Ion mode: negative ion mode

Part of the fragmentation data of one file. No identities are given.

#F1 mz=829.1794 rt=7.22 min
202.0788 / 0.43;
279.2326 / 0.56;
280.2362 / 0.54;
281.2397 / 0.24;
768.5456 / 1.00;
769.5502 / 0.23

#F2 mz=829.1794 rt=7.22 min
202.0788 / 0.25;
279.2330 / 0.58;
280.2365 / 0.53;
281.2407 / 0.24;
768.5469 / 1.00;
769.5504 / 0.22

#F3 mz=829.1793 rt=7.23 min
202.0788 / 0.11;
663.1373 / 0.06;
809.1717 / 0.06;
829.1793 / 1.00

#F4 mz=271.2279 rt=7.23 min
271.2279 / 1.00

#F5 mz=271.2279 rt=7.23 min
202.0788 / 0.03;
225.2226 / 0.25;
271.2283 / 1.00

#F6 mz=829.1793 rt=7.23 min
202.0788 / 0.10;
279.2328 / 0.45;
280.2363 / 0.20;
281.2479 / 0.47;
282.2513 / 0.07;
768.5515 / 1.00;
769.5557 / 0.39;
829.1775 / 0.27

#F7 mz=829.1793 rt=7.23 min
202.0788 / 0.31;
279.2332 / 0.50;
280.2364 / 0.20;
281.2482 / 0.44;
413.2693 / 0.17;
414.2729 / 0.17;
768.5521 / 1.00;
769.5574 / 0.32;
829.1795 / 0.62

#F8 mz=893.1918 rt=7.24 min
893.1919 / 1.00

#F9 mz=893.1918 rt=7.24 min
202.0788 / 0.09;
481.1810 / 0.09;
893.1921 / 1.00

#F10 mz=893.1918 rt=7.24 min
893.1910 / 1.00

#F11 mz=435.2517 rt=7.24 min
435.2517 / 1.00

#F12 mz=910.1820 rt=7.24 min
910.1819 / 1.00

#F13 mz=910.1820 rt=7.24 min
202.0788 / 0.13;
910.1816 / 1.00

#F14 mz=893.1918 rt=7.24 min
202.0788 / 0.08;
893.1907 / 1.00

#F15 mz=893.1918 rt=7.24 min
893.1907 / 1.00

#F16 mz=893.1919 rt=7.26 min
202.0788 / 0.16;
893.1912 / 1.00

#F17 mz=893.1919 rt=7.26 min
152.9960 / 0.11;
893.1920 / 1.00

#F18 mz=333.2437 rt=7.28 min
333.2437 / 1.00

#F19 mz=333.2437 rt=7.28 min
202.0788 / 0.01;
333.2440 / 1.00

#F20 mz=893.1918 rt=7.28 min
202.0788 / 0.06;
727.1487 / 0.06;
873.1871 / 0.06;
893.1915 / 1.00

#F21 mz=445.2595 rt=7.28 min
445.2594 / 1.00

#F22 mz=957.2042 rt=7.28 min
202.0788 / 0.13;
751.1500 / 0.07;
771.1547 / 0.08;
957.2042 / 1.00

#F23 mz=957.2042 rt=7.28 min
957.2032 / 1.00

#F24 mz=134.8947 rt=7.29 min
134.8660 / 0.05;
134.8950 / 1.00;
135.0426 / 0.02

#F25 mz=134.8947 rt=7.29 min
134.8665 / 0.10;
134.8948 / 1.00;
135.0424 / 0.04

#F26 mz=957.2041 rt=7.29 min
202.0788 / 0.06;
771.1548 / 0.07;
957.2048 / 1.00

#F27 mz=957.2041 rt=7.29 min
957.2050 / 1.00

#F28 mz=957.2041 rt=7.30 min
957.2040 / 1.00

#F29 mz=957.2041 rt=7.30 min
202.0788 / 0.05;
711.1360 / 0.05;
731.1442 / 0.05;
751.1484 / 0.06;
771.1555 / 0.07;
791.1623 / 0.04;
937.1983 / 0.05;
957.2045 / 1.00

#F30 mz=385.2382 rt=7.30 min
385.2383 / 1.00
